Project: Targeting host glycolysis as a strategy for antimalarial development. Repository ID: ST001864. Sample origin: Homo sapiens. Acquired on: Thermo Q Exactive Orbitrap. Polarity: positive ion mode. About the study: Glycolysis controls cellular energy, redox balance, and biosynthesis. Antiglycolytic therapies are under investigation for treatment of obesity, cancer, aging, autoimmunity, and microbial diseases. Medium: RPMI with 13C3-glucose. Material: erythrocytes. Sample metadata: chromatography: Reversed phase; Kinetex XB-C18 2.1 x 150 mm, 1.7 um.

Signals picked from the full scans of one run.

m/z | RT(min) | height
74.061 | 0.09 | 1.0e7
79.022 | 0.14 | 1.1e8
79.022 | 0.21 | 1.1e8
74.061 | 0.22 | 1.1e7
74.061 | 0.26 | 9.3e6
79.022 | 0.29 | 9.7e7
79.022 | 0.31 | 1.0e8
81.018 | 0.31 | 5.0e6
79.019 | 0.38 | 6.5e5
131.118 | 0.43 | 9.0e6
100.076 | 0.45 | 1.0e7
100.076 | 0.48 | 1.2e7
81.018 | 0.48 | 5.0e6
371.101 | 0.48 | 1.3e6
257.248 | 0.48 | 7.0e5
139.039 | 0.48 | 7.0e5
223.064 | 0.48 | 6.9e5
79.022 | 0.49 | 1.0e8
445.120 | 0.49 | 6.8e5
79.024 | 0.55 | 7.6e5
74.061 | 0.56 | 9.3e6
79.022 | 0.60 | 9.4e7
74.061 | 0.63 | 1.1e7
100.076 | 0.66 | 9.6e6
81.018 | 0.67 | 4.1e6
74.061 | 0.68 | 1.2e7
177.164 | 0.69 | 3.7e6
109.102 | 0.69 | 2.0e6
195.175 | 0.69 | 1.9e6
193.159 | 0.69 | 4.9e5
74.061 | 0.71 | 1.2e7
100.076 | 0.77 | 9.9e6
74.061 | 0.79 | 1.0e7
79.024 | 0.79 | 5.8e5
79.022 | 0.85 | 8.3e7
74.061 | 0.86 | 1.1e7
100.076 | 0.86 | 1.0e7
131.118 | 0.86 | 9.6e6
81.018 | 0.86 | 4.0e6
279.159 | 0.87 | 2.8e6
83.038 | 0.90 | 4.3e5
179.991 | 0.91 | 4.4e5
141.007 | 0.92 | 1.4e6
117.991 | 0.92 | 1.2e6
136.001 | 0.92 | 6.4e5
82.538 | 0.93 | 9.3e6
159.017 | 0.93 | 8.1e5
271.188 | 0.94 | 1.5e6
101.031 | 0.95 | 6.0e5
80.949 | 0.95 | 5.6e5
94.046 | 0.96 | 3.8e6
123.041 | 0.96 | 3.6e6
124.042 | 0.96 | 4.3e5
98.919 | 0.96 | 4.0e5
82.538 | 0.97 | 1.2e7
128.020 | 0.97 | 1.0e7
151.035 | 0.97 | 6.9e6
100.025 | 0.97 | 4.5e6
110.009 | 0.97 | 3.8e6
83.537 | 0.97 | 1.9e6
157.084 | 0.97 | 1.6e6
96.923 | 0.97 | 1.3e6
73.533 | 0.97 | 9.1e5
152.036 | 0.97 | 8.8e5
83.040 | 0.97 | 7.9e5
95.045 | 0.97 | 6.4e5
94.546 | 0.97 | 4.8e5
165.007 | 0.97 | 3.9e5
203.223 | 0.98 | 7.6e6
122.925 | 0.98 | 7.1e6
146.165 | 0.98 | 5.7e6
112.896 | 0.98 | 5.1e6
71.030 | 0.98 | 2.5e6
129.139 | 0.98 | 2.3e6
105.004 | 0.98 | 2.0e6
82.015 | 0.98 | 2.0e6
133.097 | 0.98 | 1.7e6
83.038 | 0.98 | 1.5e6
114.893 | 0.98 | 1.4e6
147.113 | 0.98 | 1.3e6
129.020 | 0.98 | 1.3e6
112.113 | 0.98 | 1.1e6
79.019 | 0.98 | 1.1e6
86.994 | 0.98 | 9.5e5
118.035 | 0.98 | 9.4e5
215.223 | 0.98 | 9.3e5
130.087 | 0.98 | 7.7e5
146.030 | 0.98 | 7.6e5
122.058 | 0.98 | 5.9e5
101.026 | 0.98 | 5.8e5
111.010 | 0.98 | 5.3e5
242.000 | 0.98 | 4.1e5
141.051 | 1.00 | 6.6e5
88.024 | 1.00 | 4.1e5
236.905 | 1.01 | 4.7e5
272.945 | 1.01 | 4.4e5
204.957 | 1.01 | 4.1e5
288.918 | 1.02 | 8.4e5
101.004 | 1.03 | 2.7e6
304.892 | 1.03 | 9.1e5
320.866 | 1.03 | 8.6e5
372.880 | 1.03 | 3.9e5
122.925 | 1.04 | 2.2e7
250.868 | 1.05 | 7.1e5
484.781 | 1.05 | 6.8e5
384.846 | 1.05 | 4.2e5
264.845 | 1.06 | 3.4e6
90.977 | 1.06 | 3.2e6
394.874 | 1.06 | 2.4e6
226.952 | 1.06 | 2.3e6
189.160 | 1.06 | 2.3e6
266.842 | 1.06 | 1.8e6
326.887 | 1.06 | 1.7e6
248.871 | 1.06 | 1.7e6
462.862 | 1.06 | 1.6e6
546.823 | 1.06 | 1.2e6
378.900 | 1.06 | 9.9e5
630.785 | 1.06 | 9.6e5
193.035 | 1.06 | 9.2e5
357.250 | 1.06 | 7.9e5
232.897 | 1.06 | 7.6e5
614.811 | 1.06 | 7.3e5
209.009 | 1.06 | 6.3e5
698.772 | 1.06 | 6.3e5
446.888 | 1.06 | 6.3e5
177.061 | 1.06 | 6.0e5
468.807 | 1.06 | 5.7e5
400.820 | 1.06 | 5.7e5
416.793 | 1.06 | 5.1e5
682.798 | 1.06 | 4.7e5
798.708 | 1.06 | 4.5e5
360.833 | 1.06 | 4.3e5
766.759 | 1.06 | 4.3e5
598.837 | 1.06 | 4.1e5
500.755 | 1.06 | 3.9e5
452.833 | 1.06 | 3.9e5
274.873 | 1.07 | 1.6e7
258.900 | 1.07 | 1.3e7
242.926 | 1.07 | 7.4e6
190.912 | 1.07 | 5.4e6
410.848 | 1.07 | 3.3e6
494.810 | 1.07 | 2.6e6
478.836 | 1.07 | 2.6e6
426.822 | 1.07 | 2.6e6
106.951 | 1.07 | 2.5e6
287.162 | 1.07 | 2.1e6
174.938 | 1.07 | 1.9e6
562.797 | 1.07 | 1.4e6
578.771 | 1.07 | 1.0e6
158.964 | 1.07 | 9.9e5
646.759 | 1.07 | 8.9e5
530.849 | 1.07 | 7.4e5
714.746 | 1.07 | 7.2e5
310.913 | 1.07 | 6.9e5
512.782 | 1.07 | 6.1e5
730.720 | 1.07 | 5.8e5
662.733 | 1.07 | 5.3e5
782.733 | 1.07 | 5.1e5
594.745 | 1.07 | 4.6e5
280.819 | 1.07 | 4.4e5
580.770 | 1.07 | 4.1e5
290.847 | 1.08 | 5.9e6
342.861 | 1.08 | 2.5e6
510.784 | 1.08 | 1.7e6
301.141 | 1.08 | 1.1e6
442.796 | 1.08 | 1.1e6
200.068 | 1.08 | 8.7e5
526.758 | 1.08 | 5.6e5
235.057 | 1.08 | 4.8e5
122.925 | 1.09 | 3.1e7
206.886 | 1.09 | 5.0e6
317.115 | 1.09 | 2.5e6
358.835 | 1.09 | 1.6e6
236.080 | 1.09 | 1.3e6
208.884 | 1.09 | 1.1e6
242.079 | 1.09 | 4.0e5
84.912 | 1.10 | 1.1e6
173.058 | 1.10 | 9.4e5
86.909 | 1.10 | 4.3e5
466.967 | 1.11 | 3.3e6
435.019 | 1.11 | 2.6e6
534.954 | 1.11 | 2.2e6
518.981 | 1.11 | 1.9e6
602.942 | 1.11 | 1.6e6
686.903 | 1.11 | 1.2e6
618.916 | 1.11 | 1.2e6
239.162 | 1.11 | 1.1e6
550.928 | 1.11 | 1.1e6
670.929 | 1.11 | 1.1e6
586.968 | 1.11 | 1.1e6
503.007 | 1.11 | 1.0e6
482.941 | 1.11 | 8.6e5
255.136 | 1.11 | 7.5e5
419.045 | 1.11 | 7.3e5
654.955 | 1.11 | 7.0e5
702.877 | 1.11 | 6.4e5
738.917 | 1.11 | 5.6e5
116.978 | 1.11 | 5.6e5
570.994 | 1.11 | 5.0e5
754.891 | 1.11 | 4.9e5
770.865 | 1.11 | 4.8e5
372.977 | 1.11 | 4.7e5
688.901 | 1.11 | 4.6e5
440.964 | 1.11 | 4.5e5
634.890 | 1.11 | 4.2e5
552.926 | 1.11 | 4.0e5
299.044 | 1.13 | 4.9e7
315.018 | 1.13 | 4.7e7
283.070 | 1.13 | 1.2e7
383.005 | 1.13 | 7.6e6
398.979 | 1.13 | 4.9e6
367.032 | 1.13 | 4.9e6
450.993 | 1.13 | 4.5e6
351.058 | 1.13 | 1.8e6
643.086 | 1.13 | 1.2e6
627.112 | 1.13 | 9.3e5
711.074 | 1.13 | 7.8e5
727.048 | 1.13 | 7.7e5
213.075 | 1.13 | 6.4e5
795.035 | 1.13 | 5.6e5
207.989 | 1.13 | 4.6e5
779.061 | 1.13 | 4.3e5
743.021 | 1.13 | 4.2e5
277.062 | 1.14 | 2.6e8
261.088 | 1.14 | 1.3e8
170.033 | 1.14 | 5.0e6
575.099 | 1.14 | 4.2e6
591.073 | 1.14 | 2.9e6
559.125 | 1.14 | 2.8e6
207.014 | 1.14 | 2.6e6
222.988 | 1.14 | 2.3e6
521.169 | 1.14 | 2.0e6
90.056 | 1.14 | 1.9e6
191.040 | 1.14 | 9.6e5
543.151 | 1.14 | 9.3e5
281.056 | 1.14 | 9.2e5
659.060 | 1.14 | 8.9e5
819.205 | 1.14 | 7.0e5
192.999 | 1.14 | 6.2e5
69.265 | 1.14 | 5.0e5
265.112 | 1.14 | 4.9e5
152.022 | 1.14 | 4.4e5
851.154 | 1.14 | 4.1e5
99.092 | 1.14 | 4.0e5
104.108 | 1.15 | 1.1e7
175.119 | 1.15 | 8.0e6
537.143 | 1.15 | 3.4e6
179.129 | 1.15 | 1.7e6
553.117 | 1.15 | 1.6e6
775.241 | 1.15 | 1.4e6
797.223 | 1.15 | 1.2e6
759.268 | 1.15 | 1.2e6
154.059 | 1.15 | 1.1e6
136.048 | 1.15 | 9.8e5
413.218 | 1.15 | 9.4e5
835.179 | 1.15 | 8.4e5
292.017 | 1.15 | 6.7e5
813.197 | 1.15 | 6.6e5
233.079 | 1.15 | 4.3e5
302.115 | 1.15 | 4.2e5
239.106 | 1.16 | 5.2e8
147.077 | 1.16 | 8.4e7
477.205 | 1.16 | 7.4e7
79.022 | 1.16 | 4.2e7
385.175 | 1.16 | 2.9e7
162.113 | 1.16 | 1.5e7
515.161 | 1.16 | 1.3e7
499.187 | 1.16 | 1.1e7
90.056 | 1.16 | 9.2e6
106.050 | 1.16 | 6.1e6
715.304 | 1.16 | 5.9e6
185.033 | 1.16 | 5.7e6
737.286 | 1.16 | 5.5e6
169.059 | 1.16 | 4.6e6
240.104 | 1.16 | 2.8e6
371.159 | 1.16 | 2.7e6
296.066 | 1.16 | 2.4e6
76.040 | 1.16 | 2.2e6
407.157 | 1.16 | 1.8e6
753.259 | 1.16 | 1.7e6
371.196 | 1.16 | 1.5e6
158.962 | 1.16 | 1.3e6
530.116 | 1.16 | 1.2e6
88.040 | 1.16 | 8.9e5
185.129 | 1.16 | 7.9e5
214.059 | 1.16 | 7.8e5
151.048 | 1.16 | 7.2e5
171.017 | 1.16 | 6.3e5
99.513 | 1.16 | 5.8e5
344.149 | 1.16 | 5.6e5
93.066 | 1.16 | 5.5e5
295.026 | 1.16 | 5.2e5
116.035 | 1.16 | 4.4e5
152.032 | 1.16 | 4.0e5
130.967 | 1.16 | 3.9e5
186.956 | 1.16 | 3.9e5
132.077 | 1.17 | 1.7e8
130.050 | 1.17 | 5.7e7
132.066 | 1.17 | 2.1e7
156.042 | 1.17 | 1.3e7
120.066 | 1.17 | 1.1e7
258.110 | 1.17 | 8.9e6
140.068 | 1.17 | 8.8e6
74.061 | 1.17 | 7.9e6
133.061 | 1.17 | 7.5e6
84.045 | 1.17 | 7.4e6
146.118 | 1.17 | 7.2e6
129.066 | 1.17 | 5.9e6
176.103 | 1.17 | 3.4e6
159.077 | 1.17 | 3.2e6
102.056 | 1.17 | 2.9e6
114.067 | 1.17 | 2.4e6
370.164 | 1.17 | 2.2e6
101.072 | 1.17 | 1.8e6
114.092 | 1.17 | 1.8e6
280.092 | 1.17 | 1.8e6
184.074 | 1.17 | 1.6e6
86.061 | 1.17 | 1.5e6
242.642 | 1.17 | 1.0e6
109.102 | 1.17 | 7.9e5
87.056 | 1.17 | 7.7e5
155.043 | 1.17 | 7.5e5
358.164 | 1.17 | 7.0e5
230.114 | 1.17 | 6.8e5
148.074 | 1.17 | 6.3e5
127.112 | 1.17 | 6.2e5
198.085 | 1.17 | 6.0e5
152.038 | 1.17 | 4.8e5
115.076 | 1.17 | 4.5e5
166.053 | 1.17 | 4.3e5
113.071 | 1.17 | 4.2e5
118.087 | 1.18 | 2.1e8
206.063 | 1.18 | 6.1e7
203.053 | 1.18 | 5.5e7
222.037 | 1.18 | 2.0e7
219.027 | 1.18 | 1.8e7
386.126 | 1.18 | 6.2e6
389.136 | 1.18 | 3.7e6
383.116 | 1.18 | 2.9e6
160.097 | 1.18 | 2.6e6
370.176 | 1.18 | 2.5e6
444.162 | 1.18 | 2.5e6
249.156 | 1.18 | 2.4e6
441.152 | 1.18 | 2.2e6
133.074 | 1.18 | 1.8e6
201.108 | 1.18 | 1.6e6
198.097 | 1.18 | 1.6e6
85.029 | 1.18 | 1.4e6
146.081 | 1.18 | 1.3e6
417.056 | 1.18 | 1.3e6
293.086 | 1.18 | 1.3e6
320.599 | 1.18 | 1.2e6
188.116 | 1.18 | 1.2e6
126.022 | 1.18 | 1.2e6
263.074 | 1.18 | 1.1e6
145.050 | 1.18 | 1.0e6
205.068 | 1.18 | 1.0e6
328.123 | 1.18 | 9.3e5
297.013 | 1.18 | 8.9e5
177.164 | 1.18 | 8.7e5
119.084 | 1.18 | 8.7e5
114.055 | 1.18 | 8.4e5
122.027 | 1.18 | 8.3e5
257.147 | 1.18 | 8.2e5
299.020 | 1.18 | 7.9e5
208.078 | 1.18 | 7.5e5
420.066 | 1.18 | 7.3e5
322.104 | 1.18 | 6.7e5
86.033 | 1.18 | 5.8e5
302.072 | 1.18 | 5.8e5
475.091 | 1.18 | 5.8e5
191.104 | 1.18 | 5.5e5
279.047 | 1.18 | 5.3e5
331.133 | 1.18 | 5.3e5
97.029 | 1.18 | 5.1e5
127.039 | 1.18 | 5.0e5
183.097 | 1.18 | 5.0e5
300.567 | 1.18 | 4.9e5
247.089 | 1.18 | 4.6e5
371.102 | 1.18 | 4.0e5
144.066 | 1.18 | 3.9e5
260.198 | 1.18 | 3.9e5
116.071 | 1.19 | 6.3e7
131.118 | 1.19 | 9.8e6
70.066 | 1.19 | 4.8e6
138.055 | 1.19 | 3.2e6
113.108 | 1.19 | 1.8e6
83.061 | 1.19 | 1.8e6
354.169 | 1.19 | 1.2e6
291.581 | 1.19 | 8.9e5
296.010 | 1.19 | 7.4e5
294.003 | 1.19 | 6.3e5
277.089 | 1.19 | 6.1e5
414.046 | 1.19 | 5.7e5
329.585 | 1.19 | 5.3e5
319.094 | 1.19 | 4.6e5
166.070 | 1.19 | 4.1e5
79.022 | 1.20 | 6.1e7
81.018 | 1.20 | 3.0e6
249.206 | 1.20 | 7.2e5
